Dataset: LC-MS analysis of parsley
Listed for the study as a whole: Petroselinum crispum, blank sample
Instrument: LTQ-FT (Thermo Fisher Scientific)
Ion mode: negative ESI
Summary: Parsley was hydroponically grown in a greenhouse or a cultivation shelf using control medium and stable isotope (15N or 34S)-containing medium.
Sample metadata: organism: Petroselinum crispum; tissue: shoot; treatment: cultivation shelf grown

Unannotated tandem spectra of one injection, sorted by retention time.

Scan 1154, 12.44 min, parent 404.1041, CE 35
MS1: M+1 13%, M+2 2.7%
m/z:
223.0916,314.0465,341.1983,385.1201,385.7534
relative abundance:
93.3,94.7,68.3,100.0,58.0

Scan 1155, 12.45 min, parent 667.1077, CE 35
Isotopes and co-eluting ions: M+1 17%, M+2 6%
m/z:
469.1821,623.3791,649.4471
relative abundance:
34.2,100.0,13.4

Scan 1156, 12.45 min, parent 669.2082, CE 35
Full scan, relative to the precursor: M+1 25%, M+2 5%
m/z:
324.0168,325.1618,353.0009,386.7888,578.8139,625.1682
relative abundance:
12.4,100.0,67.9,17.3,19.8,32.7

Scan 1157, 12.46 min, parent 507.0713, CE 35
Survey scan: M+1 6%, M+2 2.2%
m/z:
163.0424,165.0679,266.0787,344.1508,371.3194,385.3081,386.4772,405.4424,471.1595
relative abundance:
36.0,100.0,8.2,6.3,6.8,3.7,3.1,6.2,19.7

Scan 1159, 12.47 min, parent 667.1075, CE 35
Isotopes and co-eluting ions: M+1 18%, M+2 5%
m/z:
622.2451,635.6235
relative abundance:
100.0,14.1

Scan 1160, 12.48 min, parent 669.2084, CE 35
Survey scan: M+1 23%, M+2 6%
m/z:
325.3358,495.1508,503.3360,579.2528,606.1371,650.2346
relative abundance:
85.9,39.9,23.4,29.2,100.0,64.7

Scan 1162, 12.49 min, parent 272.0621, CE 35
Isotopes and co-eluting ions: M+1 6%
m/z:
208.7771,227.9596,237.1453,242.1237,254.2247
relative abundance:
36.0,26.2,34.3,65.1,100.0

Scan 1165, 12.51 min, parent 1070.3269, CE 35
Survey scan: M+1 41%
m/z:
477.1645
relative abundance:
100.0

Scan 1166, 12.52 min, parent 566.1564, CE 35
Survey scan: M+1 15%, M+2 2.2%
m/z:
321.0740,326.3135,385.3783,387.2761,404.4521,405.1318,406.3651,424.2662,503.2209,504.3508,505.3453,538.2085
relative abundance:
2.1,4.3,2.9,2.6,2.6,6.6,3.8,6.4,20.4,77.1,100.0,3.8

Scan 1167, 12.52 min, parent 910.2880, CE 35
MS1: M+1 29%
m/z:
404.3980,405.1405,406.2589,566.0966,722.2697,748.0781,759.9633,863.7890
relative abundance:
30.2,37.0,17.6,40.0,9.3,100.0,19.3,11.2

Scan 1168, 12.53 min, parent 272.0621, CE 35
m/z:
128.8296,174.1497,181.9979,209.0283,254.2037
relative abundance:
8.8,8.1,28.9,38.8,100.0

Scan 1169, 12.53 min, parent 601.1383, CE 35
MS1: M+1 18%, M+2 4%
m/z:
259.0811,323.1829,439.1749,503.2832,583.2495
relative abundance:
3.9,2.3,17.9,100.0,16.4

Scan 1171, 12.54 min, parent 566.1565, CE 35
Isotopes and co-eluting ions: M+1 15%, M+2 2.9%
m/z:
404.0460,422.0732,424.1711,502.9083,504.2747,505.2111
relative abundance:
6.1,5.2,4.1,12.2,89.0,100.0

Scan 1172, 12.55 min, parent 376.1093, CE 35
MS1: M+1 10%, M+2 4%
m/z:
164.9821,166.0532,192.5176,313.2892
relative abundance:
30.4,24.6,24.7,100.0

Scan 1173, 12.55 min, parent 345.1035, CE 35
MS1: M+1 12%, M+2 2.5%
m/z:
112.9472,120.0459,160.9570,163.1637,165.1203,178.9398,180.8583,181.8779,212.1440,255.2910,256.2256,257.1468,282.0639,300.0061,301.1469,314.8643,326.9276,328.2408
relative abundance:
3.0,2.6,2.8,2.7,3.6,4.4,8.3,3.0,3.4,9.7,17.7,18.3,100.0,4.0,89.1,5.5,21.6,9.2

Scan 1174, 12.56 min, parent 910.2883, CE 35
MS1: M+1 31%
m/z:
261.1576,403.7980,406.0706,479.3361,503.2950,601.1669,809.4661,845.1070
relative abundance:
34.9,31.5,100.0,30.9,39.0,21.6,17.6,41.5

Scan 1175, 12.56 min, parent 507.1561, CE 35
m/z:
162.8949,165.0440
relative abundance:
12.1,100.0

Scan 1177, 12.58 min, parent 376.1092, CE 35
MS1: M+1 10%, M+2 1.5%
m/z:
165.0711,194.0711,208.8023,278.2794,304.1971,313.2210
relative abundance:
100.0,2.7,3.5,4.9,4.4,57.1

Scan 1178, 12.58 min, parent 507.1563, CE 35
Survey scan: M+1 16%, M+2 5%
m/z:
162.9464,165.0439,489.3170
relative abundance:
19.5,100.0,2.1

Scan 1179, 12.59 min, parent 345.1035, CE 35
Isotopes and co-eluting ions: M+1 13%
m/z:
134.9961,180.2164,181.1018,244.1778,257.0294,272.9727,282.0456,300.0849,301.1099,327.2112
relative abundance:
6.0,5.8,4.3,3.1,7.4,2.4,62.3,6.0,100.0,3.5

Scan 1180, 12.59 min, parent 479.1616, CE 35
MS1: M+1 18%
m/z:
135.0386,164.9191,343.1658,416.3149
relative abundance:
5.6,100.0,8.1,2.3

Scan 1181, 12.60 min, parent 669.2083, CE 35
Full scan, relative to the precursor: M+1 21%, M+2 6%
m/z:
393.0095,467.9018,480.3546,496.2195,567.3530,569.0753,607.5622,649.9147
relative abundance:
21.3,45.4,23.1,56.1,92.7,100.0,85.6,71.6

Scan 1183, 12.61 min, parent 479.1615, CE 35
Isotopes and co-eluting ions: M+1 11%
m/z:
135.0431,165.0370,343.3730
relative abundance:
6.8,100.0,3.4

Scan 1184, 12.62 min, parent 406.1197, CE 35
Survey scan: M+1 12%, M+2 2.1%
m/z:
191.0294,264.2934,266.9637,315.0994,320.1936,343.3553,344.2073,376.2813,388.8403
relative abundance:
61.7,19.7,11.4,9.4,13.1,16.2,100.0,16.1,13.5

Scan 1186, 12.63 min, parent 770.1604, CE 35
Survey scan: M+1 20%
m/z:
263.9556,266.0624,323.0518,324.3421,383.3120,427.8607,442.8490,477.8883,501.1525,502.4252,503.0846,545.2521,546.3688,561.2379,566.3109,567.2187,568.3369,587.0308,587.9081,605.1707,669.1045,672.3244
relative abundance:
14.9,54.1,18.0,3.5,8.5,4.0,11.2,8.2,3.6,6.6,5.6,100.0,27.2,3.4,14.0,3.4,16.9,7.3,3.3,64.7,4.1,3.1

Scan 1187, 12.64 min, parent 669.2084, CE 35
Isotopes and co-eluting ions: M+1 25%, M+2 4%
m/z:
316.1286,340.7144,465.9209,504.3749,534.2173,567.3433,569.0872,607.5289
relative abundance:
12.4,10.2,70.0,100.0,27.1,32.7,33.8,37.2

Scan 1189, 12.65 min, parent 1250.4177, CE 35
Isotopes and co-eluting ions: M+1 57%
m/z:
383.2237,454.9559,545.2555,634.8338,677.2188,719.0278,736.9016
relative abundance:
2.6,9.9,51.9,2.4,100.0,7.2,4.5

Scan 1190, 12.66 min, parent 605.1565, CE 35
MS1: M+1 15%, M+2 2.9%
m/z:
379.1711,397.2357,429.2969,439.2374,457.1827,471.3089,511.2133,529.1789,543.3547,561.2732,587.2394
relative abundance:
5.2,6.4,100.0,14.0,17.3,7.1,10.0,24.7,12.1,5.0,55.9

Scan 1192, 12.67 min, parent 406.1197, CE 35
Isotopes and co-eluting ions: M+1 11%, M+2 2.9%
m/z:
165.1710,197.0013,225.1098,232.0518,306.1075,343.2752,344.1514
relative abundance:
6.2,21.9,20.1,4.8,12.9,12.0,100.0

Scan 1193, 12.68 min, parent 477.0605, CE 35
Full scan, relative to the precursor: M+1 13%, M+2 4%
m/z:
135.0540,162.9001,165.0441,205.2227,211.0117,267.2062,320.2318,390.1489,392.2113,413.2659
relative abundance:
35.0,38.5,100.0,3.1,3.4,5.4,7.7,3.5,3.0,9.0
